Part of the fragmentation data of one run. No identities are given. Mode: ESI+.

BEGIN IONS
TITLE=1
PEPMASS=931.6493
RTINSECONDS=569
115.0747 2
117.0900 4
175.1338 3
445.2718 2
505.3354 2
563.3777 4
621.4202 3
737.5041 4
795.5396 4
927.6413 2
928.6580 4
929.1678 17
929.6720 22
931.6459 100
END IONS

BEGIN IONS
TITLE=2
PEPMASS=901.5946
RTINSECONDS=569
87.0425 19
99.0788 5
389.2486 6
505.3354 5
589.4515 6
621.4145 6
679.4566 5
853.5862 6
878.5962 9
879.0973 6
879.6012 9
899.1181 29
899.6227 33
901.6013 100
END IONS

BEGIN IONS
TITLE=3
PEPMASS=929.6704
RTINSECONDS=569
81.0291 17
87.0430 25
117.0901 31
175.1326 23
447.2893 18
621.4240 20
679.4604 23
737.4962 23
853.5756 17
854.5833 17
925.6779 16
926.7271 19
927.6848 24
929.6686 100
END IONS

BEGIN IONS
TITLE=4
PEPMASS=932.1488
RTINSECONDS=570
99.0795 2
117.0903 3
175.1315 3
505.3306 2
679.4722 2
737.5010 3
911.6328 2
928.1608 3
928.6850 4
929.1655 21
929.6701 22
930.1718 14
930.6368 21
932.1490 100
END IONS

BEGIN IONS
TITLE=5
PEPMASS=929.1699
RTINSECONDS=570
117.0892 56
175.1315 28
233.1716 20
389.2500 29
447.2918 20
505.3382 25
563.3694 32
621.4157 32
679.4593 29
737.4995 29
795.5533 21
853.5801 22
911.6279 29
929.1716 100
END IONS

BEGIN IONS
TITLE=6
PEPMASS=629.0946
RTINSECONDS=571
81.0296 5
175.1307 9
186.1257 4
247.8322 7
343.1859 4
389.2581 4
447.2914 4
621.4167 6
625.4913 8
626.4900 6
627.4326 4
627.4707 6
627.4998 5
629.0964 100
END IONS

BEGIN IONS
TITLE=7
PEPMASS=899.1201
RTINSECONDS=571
87.0420 69
117.0876 18
203.1265 12
229.1403 11
878.5947 20
879.0957 36
879.6000 22
880.0998 10
894.7079 10
895.6523 10
895.6968 11
896.6489 26
897.1519 19
899.1206 100
END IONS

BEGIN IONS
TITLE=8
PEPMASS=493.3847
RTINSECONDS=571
89.0555 8
137.0623 7
144.0856 5
225.0764 5
242.2047 7
269.1358 5
313.2169 6
381.2578 14
403.8378 8
469.2847 6
476.3278 5
487.2299 5
491.3327 7
493.3893 100
END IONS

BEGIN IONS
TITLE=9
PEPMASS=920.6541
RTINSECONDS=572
117.0896 100
175.1327 94
215.1449 42
233.1748 42
244.1655 60
273.1871 60
302.2063 52
505.3378 44
563.3777 43
621.4222 41
737.4961 54
916.6252 72
917.1187 81
917.6241 53
END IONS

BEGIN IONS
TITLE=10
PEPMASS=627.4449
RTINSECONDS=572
117.0886 100
157.1225 49
175.1326 84
215.1448 35
247.8310 61
267.1771 59
286.8565 32
317.1698 30
325.2216 31
447.2919 60
563.3777 37
621.4238 48
625.4819 79
627.4525 70
END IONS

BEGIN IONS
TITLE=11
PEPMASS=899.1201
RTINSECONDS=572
81.0282 8
87.0427 48
175.1361 9
203.1252 13
841.5898 8
878.5866 26
879.0958 26
879.6053 12
894.7180 9
895.6238 12
895.7037 13
896.6439 16
897.1400 19
899.1183 100
END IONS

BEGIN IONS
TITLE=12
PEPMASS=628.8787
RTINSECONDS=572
81.0444 3
117.1113 6
215.1842 4
233.2181 3
247.8784 6
267.2286 6
273.2368 4
286.9150 4
409.3409 3
447.3732 4
621.5331 3
625.6188 7
626.6178 4
628.8801 100
END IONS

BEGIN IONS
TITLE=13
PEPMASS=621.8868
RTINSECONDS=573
117.1119 51
175.1641 56
244.2124 37
247.8730 44
273.2382 39
389.3224 47
409.3496 44
447.3780 61
467.3906 45
505.4306 41
563.4842 43
619.4767 100
619.5555 43
619.6060 41
END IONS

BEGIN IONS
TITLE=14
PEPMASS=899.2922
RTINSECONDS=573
81.0447 12
87.0590 30
117.1108 12
203.1706 11
707.5777 8
850.2325 8
878.7589 46
879.2674 29
894.8792 10
895.8761 15
896.8177 25
896.8928 9
897.3155 18
899.2904 100
END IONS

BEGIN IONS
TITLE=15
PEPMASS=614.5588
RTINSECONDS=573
99.0986 27
108.1062 63
115.0955 26
117.1128 100
137.1305 24
175.1633 41
195.8369 42
215.1905 49
233.2193 36
262.2432 24
319.2483 29
611.5053 30
611.5768 50
612.5297 58
END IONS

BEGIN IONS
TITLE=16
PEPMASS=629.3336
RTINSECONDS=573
81.0613 6
117.1330 6
175.1991 4
186.1919 6
215.2281 4
233.2614 3
247.9228 6
267.2766 3
317.2927 8
389.4004 4
563.5894 4
625.7357 6
627.6873 6
629.3339 100
END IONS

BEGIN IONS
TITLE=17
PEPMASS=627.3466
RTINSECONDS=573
81.0599 40
99.1167 29
117.1351 28
175.1975 37
186.1924 31
247.9252 45
248.2600 25
267.2789 33
317.2909 100
325.3392 24
447.4667 32
563.5894 34
621.6546 37
625.7328 68
END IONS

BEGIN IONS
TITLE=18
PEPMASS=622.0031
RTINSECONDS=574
117.1348 81
175.2009 60
215.2264 45
233.2648 41
244.2611 42
247.9257 59
302.3186 50
389.3945 62
409.4252 46
438.4565 63
447.4635 53
505.5249 46
619.6036 100
619.6727 50
END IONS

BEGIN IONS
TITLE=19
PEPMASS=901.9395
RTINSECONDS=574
87.0758 18
157.1780 4
175.1994 3
316.3310 3
649.6565 4
878.9278 7
879.4330 8
879.9341 6
880.4351 3
898.9839 4
899.4647 28
899.8944 5
899.9645 28
901.9424 100
END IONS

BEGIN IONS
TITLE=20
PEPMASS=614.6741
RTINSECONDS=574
87.0753 57
99.1172 33
108.1252 96
117.1344 100
137.1589 42
157.1820 46
175.2014 65
186.1926 44
215.2307 53
224.2547 36
389.4002 37
447.4657 33
611.6931 55
612.7055 40
END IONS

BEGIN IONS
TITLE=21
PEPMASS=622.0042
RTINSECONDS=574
81.0601 65
99.1157 67
117.1340 99
215.2256 65
233.2635 68
244.2595 95
247.9237 74
267.2798 83
389.4021 66
409.4193 78
438.4561 67
447.4592 70
619.6043 100
619.6734 65
END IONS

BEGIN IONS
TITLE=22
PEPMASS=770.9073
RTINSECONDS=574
117.1349 15
186.1995 11
203.2025 9
487.4817 10
560.7547 14
572.7577 28
573.7653 15
590.7744 68
591.7767 27
608.8118 13
752.8928 100
753.8909 45
754.9072 12
768.8940 11
END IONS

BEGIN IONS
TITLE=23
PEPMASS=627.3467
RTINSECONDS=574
81.0608 39
117.1336 46
175.1993 33
186.1921 27
206.2187 25
215.2259 24
247.9204 27
267.2792 43
295.3021 24
317.2922 100
447.4647 30
505.5299 28
621.6538 45
625.7385 98
END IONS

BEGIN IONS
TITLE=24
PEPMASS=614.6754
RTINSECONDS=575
81.0607 43
87.0756 40
99.1183 42
108.1268 54
117.1352 100
137.1563 56
157.1811 36
166.1902 33
175.1986 94
186.1949 54
195.2202 32
215.2282 37
233.2607 67
389.3980 38
END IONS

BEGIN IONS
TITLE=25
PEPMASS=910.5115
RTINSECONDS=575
87.0753 25
99.1159 24
101.1329 30
108.1250 26
115.1193 29
117.1345 100
157.1797 44
175.1992 83
204.2315 23
233.2641 89
262.2976 39
291.3289 37
349.3928 26
407.4525 19
END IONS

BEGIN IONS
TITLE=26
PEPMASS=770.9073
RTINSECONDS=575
117.1350 6
175.1980 7
233.2609 7
572.7552 30
573.7600 12
574.7723 8
590.7745 100
591.7813 35
592.7803 6
752.8891 95
753.8951 60
754.9012 14
767.8867 6
770.9039 8
END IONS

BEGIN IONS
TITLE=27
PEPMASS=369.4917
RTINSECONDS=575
81.1023 27
109.1418 34
121.1474 44
123.1613 26
133.1495 31
135.1675 64
147.1715 100
149.1876 41
161.1919 86
162.1946 30
175.2137 60
203.2557 27
215.2609 25
367.2791 38
END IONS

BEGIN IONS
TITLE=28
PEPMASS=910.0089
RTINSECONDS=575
87.0755 31
99.1165 45
101.1335 30
108.1252 27
115.1178 39
117.1343 93
157.1801 33
159.1962 19
175.1997 82
204.2322 25
233.2639 100
262.2970 37
291.3289 46
349.3921 22
END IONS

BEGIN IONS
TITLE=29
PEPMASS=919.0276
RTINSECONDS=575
117.1346 100
175.1989 82
215.2259 59
233.2605 51
244.2590 70
273.2897 63
302.3218 59
331.3526 47
389.4017 48
447.4608 50
563.5918 50
621.6563 59
679.7203 59
737.7825 56
END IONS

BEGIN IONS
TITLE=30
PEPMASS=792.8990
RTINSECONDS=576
87.0755 2
124.1317 2
137.1611 4
255.2558 3
313.9756 2
353.3696 2
366.2898 3
371.3837 2
747.7676 3
789.8777 3
790.7379 2
790.8672 2
790.9149 2
792.8974 100
END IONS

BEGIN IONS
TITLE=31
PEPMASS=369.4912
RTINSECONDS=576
95.1193 29
109.1411 48
119.1281 19
123.1634 23
133.1506 27
135.1654 36
147.1710 69
161.1928 100
175.2130 30
203.2577 25
215.2586 30
217.2782 21
243.3038 20
367.2762 22
END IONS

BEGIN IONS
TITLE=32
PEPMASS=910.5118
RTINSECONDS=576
87.0751 30
99.1168 27
101.1332 23
108.1268 24
115.1179 35
117.1341 100
157.1792 30
159.1968 15
175.1976 92
204.2321 19
233.2626 78
262.2943 35
291.3254 34
349.3900 29
END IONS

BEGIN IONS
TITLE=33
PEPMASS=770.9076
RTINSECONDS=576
87.0758 14
117.1357 11
175.1960 9
291.3304 9
560.7503 13
572.7572 56
573.7648 11
574.7703 9
590.7752 74
591.7786 27
608.7924 11
752.8868 100
753.8947 60
768.8274 9
END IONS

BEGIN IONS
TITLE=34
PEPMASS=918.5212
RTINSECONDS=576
101.1332 48
117.1345 100
175.1982 64
215.2259 59
233.2617 45
244.2577 44
302.3228 54
389.4028 42
447.4630 49
505.5268 59
563.5909 55
621.6525 51
679.7138 63
737.7840 60
END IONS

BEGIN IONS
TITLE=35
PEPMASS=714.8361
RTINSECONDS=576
187.2230 8
195.1697 7
203.2211 10
229.2769 8
339.4054 12
401.3844 19
414.4588 100
415.4579 24
429.4291 14
432.4726 9
711.7465 11
711.7913 13
711.8875 7
712.7911 14
END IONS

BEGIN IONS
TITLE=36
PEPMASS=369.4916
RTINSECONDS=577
81.0988 17
95.1198 19
107.1257 20
109.1412 28
119.1291 19
121.1467 21
133.1496 18
135.1676 49
147.1708 100
149.1863 32
161.1926 69
175.2141 43
203.2547 17
215.2619 20
END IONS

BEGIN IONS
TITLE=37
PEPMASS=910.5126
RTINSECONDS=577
87.0753 39
99.1170 20
101.1335 32
108.1258 25
115.1177 20
117.1340 86
157.1802 39
159.1980 24
175.1981 100
204.2300 37
233.2624 88
262.2967 37
291.3268 38
349.3927 26
END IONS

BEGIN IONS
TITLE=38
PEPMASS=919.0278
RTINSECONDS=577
101.1337 51
117.1345 100
175.1978 48
215.2269 61
233.2615 50
244.2573 43
273.2884 69
302.3216 59
389.4023 43
563.5922 57
621.6558 60
679.7159 42
737.7820 61
795.8459 44
END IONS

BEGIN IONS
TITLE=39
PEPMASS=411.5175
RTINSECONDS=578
83.1160 62
95.1194 85
97.1360 100
109.1011 62
119.1299 62
145.1584 53
158.1635 59
163.2103 60
175.1766 85
253.2984 53
271.3076 81
371.2875 59
409.3244 52
409.4414 71
END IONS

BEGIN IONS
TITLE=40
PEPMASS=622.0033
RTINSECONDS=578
81.0596 58
117.1333 51
186.1943 47
215.2238 63
227.2857 70
247.9231 91
267.2780 67
389.3979 56
409.4199 47
438.4522 49
447.4590 57
505.5255 65
619.6031 100
619.6733 53
END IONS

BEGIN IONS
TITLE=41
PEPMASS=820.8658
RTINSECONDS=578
99.1150 9
117.1309 7
157.1818 11
175.1997 18
206.2169 18
797.8558 10
798.3709 8
816.8682 14
817.8708 11
817.9193 8
817.9782 8
818.3862 45
818.8899 29
820.8687 100
END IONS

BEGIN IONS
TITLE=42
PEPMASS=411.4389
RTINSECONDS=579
83.1002 2
113.0503 2
123.1376 2
145.1306 1
149.1596 2
161.1268 3
163.1407 2
175.1446 2
178.2016 2
215.1807 2
275.3315 2
409.3270 2
409.9070 1
411.4402 100
END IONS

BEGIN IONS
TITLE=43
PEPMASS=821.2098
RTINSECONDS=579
99.0971 6
117.1112 10
157.1511 5
175.1627 6
206.1781 9
235.2057 8
797.7075 8
798.1970 13
817.7737 11
818.2297 17
818.7465 16
819.2329 9
819.6376 6
821.2104 100
END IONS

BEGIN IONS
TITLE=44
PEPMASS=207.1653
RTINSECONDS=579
83.0739 6
84.0591 4
124.1088 12
125.0949 6
148.1119 23
149.1184 5
150.0929 6
165.1440 70
166.1286 16
166.1487 7
207.1630 100
END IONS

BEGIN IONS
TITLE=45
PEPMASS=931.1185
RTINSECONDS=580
87.0437 11
117.0897 7
447.2906 7
563.3742 14
621.4218 9
679.4572 9
737.4987 10
795.5412 10
853.5818 7
907.6097 9
928.1408 23
928.6378 28
929.1603 54
931.1226 100
END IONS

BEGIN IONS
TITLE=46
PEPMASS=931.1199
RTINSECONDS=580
87.0427 10
233.1735 6
563.3793 6
621.4195 5
679.4574 4
737.5051 6
795.5410 5
907.6159 7
908.1208 5
908.6152 6
928.1460 29
928.6457 36
929.1639 51
931.1227 100
END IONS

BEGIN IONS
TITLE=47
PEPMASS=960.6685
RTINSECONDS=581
115.0719 4
337.1024 3
621.4224 5
792.5940 10
793.6027 4
795.5397 3
936.6467 3
956.7224 2
957.0200 2
957.1746 6
957.6653 10
958.1870 18
958.6933 15
960.6661 100
END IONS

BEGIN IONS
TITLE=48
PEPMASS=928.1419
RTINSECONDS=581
87.0425 69
447.2888 25
505.3347 21
563.3772 24
621.4186 20
679.4590 29
737.5022 22
795.5506 17
907.6143 64
908.1216 53
908.6168 18
925.6694 24
926.1548 26
928.1427 100
END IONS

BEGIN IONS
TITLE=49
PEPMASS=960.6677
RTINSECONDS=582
87.0431 3
389.2521 4
505.3358 3
621.4102 4
792.6022 6
793.6055 3
795.5377 3
853.5781 3
957.1703 3
957.6572 3
957.6944 4
958.1935 14
958.6968 16
960.6659 100
END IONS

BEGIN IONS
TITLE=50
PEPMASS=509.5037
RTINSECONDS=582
142.9376 51
226.2168 9
253.2587 9
254.2471 100
255.2581 6
271.2696 13
272.2760 5
281.2911 5
282.2779 71
299.3037 18
300.3174 6
310.3079 5
311.3105 6
509.5062 75
END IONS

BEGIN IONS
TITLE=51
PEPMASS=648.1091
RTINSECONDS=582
101.0701 6
117.0895 7
215.1363 7
254.9568 6
337.1031 100
338.1057 14
447.2887 6
645.4730 5
646.4317 8
646.5010 6
648.1083 88
END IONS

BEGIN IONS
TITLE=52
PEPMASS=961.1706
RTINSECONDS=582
175.1336 2
505.3312 2
621.4227 2
679.4651 3
737.4959 2
795.5494 3
957.1780 3
957.6622 6
958.1929 23
958.6956 20
959.1009 2
959.1918 13
959.6600 30
961.1719 100
END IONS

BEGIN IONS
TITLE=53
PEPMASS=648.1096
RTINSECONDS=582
117.0865 4
157.1026 4
175.1305 4
186.1272 4
233.1667 4
337.1039 86
338.1060 12
409.2681 4
621.4261 8
645.4544 5
645.4951 5
646.4263 8
648.1100 100
END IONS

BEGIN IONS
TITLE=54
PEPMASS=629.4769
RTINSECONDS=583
81.0295 15
99.0789 15
117.0884 11
175.1329 10
267.1735 9
311.1818 11
317.1717 90
318.1782 13
345.2042 18
447.2943 14
626.5111 32
627.4489 11
627.5004 24
629.4726 100
END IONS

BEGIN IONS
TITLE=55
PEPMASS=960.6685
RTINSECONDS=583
117.0896 4
175.1322 2
389.2469 2
447.2935 2
621.4163 2
737.5040 2
795.5544 2
853.5887 2
950.1653 2
957.1891 4
957.6678 6
958.1921 24
958.6945 20
960.6663 100
END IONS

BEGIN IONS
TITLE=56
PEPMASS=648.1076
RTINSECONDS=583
117.0904 9
215.1475 4
267.1733 3
291.2156 3
305.8805 3
306.2061 3
337.1054 32
338.1095 9
447.2901 3
608.4265 6
621.4186 3
645.4877 4
646.4561 5
648.1104 100
END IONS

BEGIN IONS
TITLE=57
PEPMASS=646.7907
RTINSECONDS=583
99.0807 12
117.0891 30
175.1331 17
186.1247 17
215.1465 13
247.8290 15
254.9536 11
267.1808 27
337.1051 100
447.2886 16
467.3023 12
505.3402 12
621.4193 12
646.7955 18
END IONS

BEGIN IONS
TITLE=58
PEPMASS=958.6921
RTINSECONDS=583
81.0304 12
87.0454 13
117.0907 18
175.1301 15
389.2526 20
563.3790 16
621.4233 18
679.4534 24
737.5037 19
853.5931 17
955.6844 15
956.1993 12
957.1908 14
958.6960 100
END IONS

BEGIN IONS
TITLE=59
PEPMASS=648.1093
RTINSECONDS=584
81.0299 3
117.0891 6
175.1320 4
186.1233 6
215.1416 3
247.8278 4
267.1752 4
325.2188 3
337.1035 35
338.1077 6
447.2914 4
505.3406 3
621.4153 5
648.1078 100
END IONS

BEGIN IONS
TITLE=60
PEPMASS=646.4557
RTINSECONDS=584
99.0783 27
117.0883 52
233.1730 27
244.1655 25
267.1785 22
286.8596 26
302.2086 22
337.1026 100
409.2689 26
438.2889 35
447.2924 28
505.3283 25
621.4235 37
646.4636 35
END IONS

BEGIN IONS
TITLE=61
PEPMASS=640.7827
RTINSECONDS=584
117.0907 98
175.1321 61
267.1808 55
273.1892 54
325.2018 59
329.2099 51
337.1051 60
389.2551 45
447.2893 67
467.3092 49
505.3362 53
563.3665 51
638.0947 100
638.4261 64
END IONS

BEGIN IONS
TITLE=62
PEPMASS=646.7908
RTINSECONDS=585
81.0302 30
117.0905 43
175.1328 53
186.1243 56
215.1424 40
247.8295 37
286.8601 29
325.2212 33
337.1050 100
438.2883 56
447.2892 31
505.3338 32
621.4164 47
646.7966 38
END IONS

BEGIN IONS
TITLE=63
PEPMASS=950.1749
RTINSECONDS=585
117.0886 43
175.1308 50
273.1873 30
389.2707 27
505.3335 35
563.3784 34
621.4163 34
679.4624 33
737.5025 39
795.5394 29
945.6398 41
946.1445 100
946.6437 70
947.1415 32
END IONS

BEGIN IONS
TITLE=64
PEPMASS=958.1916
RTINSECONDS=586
87.0430 12
117.0914 34
175.1337 16
447.2922 17
505.3326 26
563.3763 22
621.4122 21
679.4568 29
737.5084 27
738.5082 14
795.5433 21
796.5520 16
853.5844 24
958.1908 100
END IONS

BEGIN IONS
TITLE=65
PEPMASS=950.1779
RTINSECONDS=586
117.0892 94
175.1323 68
186.1252 41
215.1455 54
233.1751 47
244.1660 45
273.1877 46
302.2065 48
505.3338 41
621.4171 49
795.5482 47
945.6467 67
946.1412 100
946.6540 81
END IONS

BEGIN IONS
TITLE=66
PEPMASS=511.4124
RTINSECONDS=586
85.1015 6
133.0879 6
142.9377 73
144.9402 6
227.1346 11
228.1458 5
254.2422 15
282.2829 7
508.5785 20
509.2464 6
509.3438 6
509.5034 15
509.5841 13
511.4125 100
END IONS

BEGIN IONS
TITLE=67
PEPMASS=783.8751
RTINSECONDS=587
325.2159 5
445.2327 4
447.2849 4
505.3324 4
525.3548 4
583.3918 4
776.5460 8
780.5516 5
781.2142 6
781.5410 14
781.6202 3
781.8943 12
782.2256 16
783.8763 100
END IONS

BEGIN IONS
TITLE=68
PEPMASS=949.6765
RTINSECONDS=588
99.0793 49
117.0896 97
157.1219 34
175.1321 56
215.1427 42
233.1728 49
244.1664 61
273.1872 56
302.2071 40
737.5042 34
795.5421 37
945.6456 70
946.1500 100
946.6482 57
END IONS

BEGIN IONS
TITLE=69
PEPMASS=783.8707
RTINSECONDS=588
87.0412 5
99.0786 9
117.0890 6
175.1328 9
200.1189 5
325.2124 5
505.3357 5
679.4560 6
780.5772 6
781.2009 7
781.5330 14
781.8849 28
782.2273 30
783.8728 100
END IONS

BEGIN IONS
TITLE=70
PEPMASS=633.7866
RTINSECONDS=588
99.0780 16
108.0854 13
117.0893 41
137.1069 21
166.1276 17
175.1292 19
186.1261 16
215.1537 19
319.1884 100
320.1917 20
389.2501 18
447.2914 28
631.4019 18
631.4900 58
END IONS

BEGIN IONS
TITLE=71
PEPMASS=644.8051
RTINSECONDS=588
99.0780 45
117.0893 91
186.1228 74
244.1676 46
247.8302 56
267.1778 60
286.8600 45
325.2186 58
389.2494 61
438.2879 58
447.2932 100
467.3102 59
563.3809 67
621.4160 61
END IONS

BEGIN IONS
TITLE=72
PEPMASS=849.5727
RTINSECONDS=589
157.1149 11
273.2086 8
805.5222 8
826.5802 12
827.0748 19
845.0847 12
845.5895 17
845.6410 12
846.1027 16
846.5822 17
847.0956 32
847.5549 7
847.6077 55
849.5779 100
END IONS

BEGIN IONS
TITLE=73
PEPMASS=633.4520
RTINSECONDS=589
87.0438 13
108.0846 40
115.0747 12
117.0886 29
137.1055 18
157.1212 14
175.1352 20
186.1246 12
244.1661 14
319.1883 100
320.1903 15
447.2940 15
631.4152 16
631.4902 63
END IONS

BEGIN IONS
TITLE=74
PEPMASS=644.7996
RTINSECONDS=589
81.0299 61
117.0899 99
186.1224 61
247.8266 74
267.1755 60
305.8701 73
325.2201 74
389.2522 100
409.2676 62
438.2889 79
447.2898 79
467.3139 71
505.3315 96
621.4183 88
END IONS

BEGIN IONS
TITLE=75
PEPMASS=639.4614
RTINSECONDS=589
81.0299 61
99.0791 52
117.0890 53
175.1331 52
186.1256 63
244.1649 71
247.8286 94
273.1868 50
313.1985 47
380.2495 58
389.2507 66
409.2691 48
438.2882 55
447.2927 100
END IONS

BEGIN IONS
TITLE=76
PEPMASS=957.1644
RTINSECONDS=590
87.0418 46
117.0890 52
175.1319 44
389.2506 43
447.2914 43
505.3367 81
563.3765 96
621.4210 71
679.4641 84
737.5035 100
795.5408 56
853.5786 48
911.6278 54
957.1599 60
END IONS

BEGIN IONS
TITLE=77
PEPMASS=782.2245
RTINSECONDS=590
87.0432 31
117.0891 33
215.1434 30
389.2521 36
447.3006 37
525.3491 27
583.3931 28
621.4208 45
737.4977 40
779.5117 41
779.5792 29
780.2344 30
780.5736 30
782.2194 100
END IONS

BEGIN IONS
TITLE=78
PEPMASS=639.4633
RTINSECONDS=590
81.0297 47
233.1729 60
247.8299 48
267.1791 60
371.2402 53
380.2423 64
389.2521 60
409.2687 71
429.2818 43
438.2894 95
447.2946 90
467.3120 100
505.3346 49
621.4135 50
END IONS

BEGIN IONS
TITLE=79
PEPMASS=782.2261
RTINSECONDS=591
87.0427 44
117.0904 24
371.2411 27
389.2538 27
583.3937 24
612.4238 27
621.4234 25
778.5361 27
779.5216 46
779.5656 27
780.2314 45
780.5591 32
780.6072 38
782.2231 100
END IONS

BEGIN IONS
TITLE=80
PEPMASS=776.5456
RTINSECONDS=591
81.0302 53
99.0790 66
117.0895 100
325.2136 51
409.2643 64
438.2878 63
438.7956 49
447.2983 85
467.3116 69
467.8153 50
554.8669 53
621.4193 67
679.4628 61
774.5645 72
END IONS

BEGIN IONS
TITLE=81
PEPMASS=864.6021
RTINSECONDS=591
81.0308 22
87.0440 22
101.0592 22
233.1788 29
264.1777 24
581.3772 22
581.4217 20
860.5835 100
860.9086 39
861.2509 53
861.6036 40
862.1310 51
862.6326 65
862.9205 20
END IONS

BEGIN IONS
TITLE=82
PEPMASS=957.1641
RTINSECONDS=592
87.0440 72
117.0900 68
447.2962 47
505.3328 70
563.3782 88
621.4199 71
679.4575 73
737.5025 93
795.5461 75
853.5917 91
911.6358 41
936.6379 52
937.1406 53
957.1708 100
END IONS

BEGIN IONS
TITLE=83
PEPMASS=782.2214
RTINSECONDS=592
87.0413 21
117.0859 21
186.1240 23
438.2925 26
467.3097 19
496.3329 25
505.3348 28
554.3680 21
621.4218 33
737.4933 25
779.5328 37
779.5837 30
780.5652 34
782.2245 100
END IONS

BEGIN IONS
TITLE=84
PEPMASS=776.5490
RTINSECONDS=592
99.0792 66
117.0891 84
175.1325 51
383.2650 53
389.2475 81
438.2875 71
447.2899 70
467.3126 52
496.3377 60
525.8545 50
563.3776 100
583.3925 94
679.4594 68
773.5822 79
END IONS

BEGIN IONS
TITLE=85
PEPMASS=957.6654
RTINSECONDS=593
87.0428 46
447.2954 39
505.3360 38
563.3731 41
621.4190 55
679.4617 62
737.5035 45
795.5535 35
853.5912 46
936.6324 38
937.1401 35
937.6410 28
955.7104 43
957.6680 100
END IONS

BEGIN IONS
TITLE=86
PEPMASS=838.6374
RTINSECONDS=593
87.0432 4
117.0890 6
157.1203 6
175.1306 5
438.2851 5
554.3760 5
783.5374 5
783.8680 7
784.2089 5
835.6362 6
836.0750 5
836.5762 7
836.6172 7
838.6395 100
END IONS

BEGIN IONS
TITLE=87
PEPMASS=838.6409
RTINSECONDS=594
117.0896 6
186.1287 4
438.2901 4
496.3290 6
583.3934 5
612.4256 5
737.5043 5
783.5431 9
783.8799 15
784.2103 7
784.5374 5
795.5309 6
835.5966 8
838.6440 100
END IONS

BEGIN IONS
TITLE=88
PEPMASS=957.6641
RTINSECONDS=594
87.0426 78
447.3002 31
505.3376 36
563.3788 33
679.4609 50
737.5021 51
795.5367 40
936.6406 48
937.1460 42
937.6465 34
954.6923 37
955.1924 29
955.7036 28
957.6711 100
END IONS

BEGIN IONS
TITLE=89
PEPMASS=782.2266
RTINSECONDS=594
99.0809 31
175.1315 27
305.8770 25
344.9028 28
438.2928 27
447.2951 26
467.3176 30
505.3458 24
525.3571 25
621.4254 34
679.4634 33
776.8794 31
779.5538 30
782.2247 100
END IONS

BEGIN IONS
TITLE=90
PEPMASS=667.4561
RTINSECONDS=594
117.0908 6
175.1295 6
215.1463 8
244.1672 5
247.8311 8
325.1978 8
365.1407 18
648.7920 5
664.4851 9
665.1411 7
665.5712 5
665.7745 6
665.8173 6
667.4563 100
END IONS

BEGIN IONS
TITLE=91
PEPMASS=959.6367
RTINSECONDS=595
87.0425 12
175.1305 5
505.3437 6
621.4208 6
679.4620 6
737.5062 6
795.5440 6
936.6356 9
937.1363 5
937.6436 6
955.6972 6
957.1642 24
957.6714 24
959.6425 100
END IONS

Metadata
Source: Homo sapiens
Mass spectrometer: maXis
Study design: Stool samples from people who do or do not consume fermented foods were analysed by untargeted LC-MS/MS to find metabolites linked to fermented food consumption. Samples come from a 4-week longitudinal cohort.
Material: feces
Study: Danone fermentation study
Repository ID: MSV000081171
